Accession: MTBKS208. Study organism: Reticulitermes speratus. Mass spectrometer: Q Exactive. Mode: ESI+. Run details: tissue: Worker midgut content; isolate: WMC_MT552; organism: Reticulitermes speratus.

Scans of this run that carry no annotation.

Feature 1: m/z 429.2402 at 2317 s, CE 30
327.078 100.0%; 230.201 48.2%; 210.751 48.6%; 181.929 49.5%; 90.978 44.8%; 73.043 51.7%

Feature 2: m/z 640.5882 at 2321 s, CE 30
536.824 100.0%; 394.418 100.0%; 386.909 86.8%; 291.052 96.5%; 212.197 88.3%; 161.185 87.9%; 146.991 83.9%

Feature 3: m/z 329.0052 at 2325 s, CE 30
184.970 9.2%; 176.990 4.2%; 174.992 8.0%; 159.042 9.5%; 98.985 100.0%

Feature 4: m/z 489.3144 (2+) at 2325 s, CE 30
177.112 22.3%; 149.118 9.8%; 133.086 69.6%; 124.082 13.0%; 102.068 9.5%; 91.591 11.5%; 89.061 100.0%; 87.045 9.1%; 80.055 12.0%; 73.029 9.1%

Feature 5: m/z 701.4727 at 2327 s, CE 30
617.517 100.0%; 505.484 86.2%; 498.176 97.8%; 69.933 65.1%; 64.001 64.5%

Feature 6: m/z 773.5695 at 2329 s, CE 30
545.312 26.0%; 543.843 28.5%; 248.900 26.5%; 184.073 100.0%

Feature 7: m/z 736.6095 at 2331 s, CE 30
603.536 71.8%; 470.961 67.9%; 437.329 100.0%; 298.990 57.4%; 297.004 70.2%; 155.104 57.3%; 99.045 95.8%; 95.086 69.6%; 69.071 77.8%

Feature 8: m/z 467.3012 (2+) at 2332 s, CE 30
283.176 5.5%; 177.113 25.0%; 133.086 75.3%; 124.081 8.8%; 102.068 12.6%; 91.591 11.8%; 89.061 100.0%; 87.045 9.2%; 80.055 10.0%; 73.029 8.3%

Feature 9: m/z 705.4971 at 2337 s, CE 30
399.273 6.3%; 381.266 41.0%; 377.237 6.2%; 357.229 6.4%; 340.224 20.0%; 339.286 5.6%; 339.221 100.0%; 322.212 7.3%; 321.211 68.1%; 84.912 15.9%

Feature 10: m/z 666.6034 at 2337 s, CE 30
552.127 97.5%; 365.102 100.0%; 192.906 96.2%; 102.873 93.6%

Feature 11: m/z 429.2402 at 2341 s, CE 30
405.200 63.9%; 327.079 100.0%; 174.055 73.3%; 113.045 60.4%; 91.871 60.0%; 73.911 52.9%; 69.947 60.7%; 62.959 54.5%

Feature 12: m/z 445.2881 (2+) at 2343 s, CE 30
359.030 12.1%; 203.128 49.4%; 177.113 30.5%; 133.086 90.2%; 102.068 12.9%; 91.596 21.3%; 91.590 13.8%; 89.061 100.0%; 87.045 18.6%; 73.029 16.2%

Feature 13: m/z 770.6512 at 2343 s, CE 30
732.434 52.9%; 497.385 57.3%; 474.437 48.0%; 339.293 46.9%; 313.275 66.1%; 271.037 44.2%; 167.069 47.1%; 95.086 100.0%; 83.086 71.9%; 81.071 48.3%

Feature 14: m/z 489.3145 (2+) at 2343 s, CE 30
327.254 9.1%; 283.353 6.1%; 177.113 33.1%; 149.118 6.0%; 133.086 78.8%; 102.068 15.9%; 91.593 9.9%; 89.061 100.0%; 87.045 14.3%; 73.029 12.8%

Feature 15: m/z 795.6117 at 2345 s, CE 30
795.607 100.0%; 655.554 37.9%; 655.188 34.9%; 555.184 33.2%; 513.352 37.3%; 465.364 32.3%; 390.361 34.4%; 164.010 43.7%; 120.967 43.0%; 109.102 40.3%

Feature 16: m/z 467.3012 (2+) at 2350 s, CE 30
221.139 7.7%; 177.112 30.4%; 155.099 11.4%; 133.086 77.3%; 124.081 11.9%; 102.068 13.1%; 91.591 8.6%; 89.060 100.0%; 87.045 14.7%; 73.029 7.8%

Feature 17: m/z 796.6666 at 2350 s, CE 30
646.288 38.6%; 621.674 40.2%; 339.290 66.5%; 265.251 39.9%; 109.102 41.0%; 95.086 69.9%; 83.086 65.7%; 81.071 100.0%; 69.071 69.9%; 67.055 76.0%

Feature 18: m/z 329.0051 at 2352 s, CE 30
227.018 5.1%; 184.970 16.4%; 176.989 4.6%; 174.992 8.9%; 159.042 8.8%; 98.985 100.0%

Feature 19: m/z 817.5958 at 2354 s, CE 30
335.664 23.8%; 277.138 31.8%; 184.074 100.0%; 177.114 22.8%; 147.044 19.1%; 139.072 30.8%

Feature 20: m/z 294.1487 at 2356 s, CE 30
235.170 21.2%; 191.037 24.3%; 165.992 21.5%; 148.990 63.6%; 145.966 26.1%; 139.073 34.7%; 132.995 19.5%; 130.980 100.0%; 96.922 39.7%; 90.948 43.0%

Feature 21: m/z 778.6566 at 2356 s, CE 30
589.516 61.6%; 481.385 44.5%; 479.376 60.3%; 460.372 42.8%; 443.000 47.2%; 109.102 90.3%; 95.086 82.8%; 83.086 42.6%; 81.071 100.0%; 67.055 80.7%

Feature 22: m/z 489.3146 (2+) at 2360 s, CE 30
327.254 10.3%; 177.112 32.7%; 133.086 79.5%; 124.081 12.1%; 102.068 13.5%; 91.593 20.9%; 89.061 100.0%; 87.044 19.7%; 80.055 11.1%; 73.029 8.6%

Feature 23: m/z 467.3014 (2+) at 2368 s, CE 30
177.113 29.6%; 133.086 87.9%; 124.081 9.9%; 107.071 9.2%; 102.068 12.1%; 91.594 18.1%; 89.060 100.0%; 87.045 11.4%; 80.055 10.3%; 73.029 10.6%

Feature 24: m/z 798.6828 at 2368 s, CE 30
577.520 66.3%; 507.404 50.0%; 493.383 64.7%; 467.373 100.0%; 265.335 40.6%; 173.118 53.7%; 109.102 80.7%; 83.086 79.8%; 81.070 46.6%; 57.071 47.0%

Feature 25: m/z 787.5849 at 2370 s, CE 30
382.252 18.1%; 324.322 18.4%; 290.155 17.7%; 184.074 100.0%; 149.105 16.0%

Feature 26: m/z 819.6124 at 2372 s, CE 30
402.276 40.1%; 337.557 46.4%; 271.363 38.9%; 121.300 36.5%; 91.592 100.0%; 81.363 37.4%; 71.298 31.1%; 67.642 29.9%; 66.593 33.8%

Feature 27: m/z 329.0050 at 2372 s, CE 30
184.970 15.0%; 174.992 6.8%; 159.042 7.8%; 98.985 100.0%

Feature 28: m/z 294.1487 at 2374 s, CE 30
191.037 18.1%; 165.993 24.4%; 163.977 20.0%; 149.023 13.2%; 148.990 57.6%; 147.982 14.9%; 139.073 29.0%; 130.979 100.0%; 96.922 29.4%; 90.949 39.3%

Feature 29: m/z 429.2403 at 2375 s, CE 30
413.000 86.3%; 327.080 99.1%; 324.969 98.9%; 312.707 82.4%; 293.896 87.4%; 208.070 78.5%; 139.824 92.6%; 90.977 100.0%

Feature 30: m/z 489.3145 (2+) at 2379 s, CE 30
327.253 9.5%; 177.112 32.7%; 149.118 8.4%; 133.086 75.5%; 102.069 10.3%; 91.595 21.7%; 91.589 11.0%; 89.060 100.0%; 87.045 14.7%; 73.029 7.8%
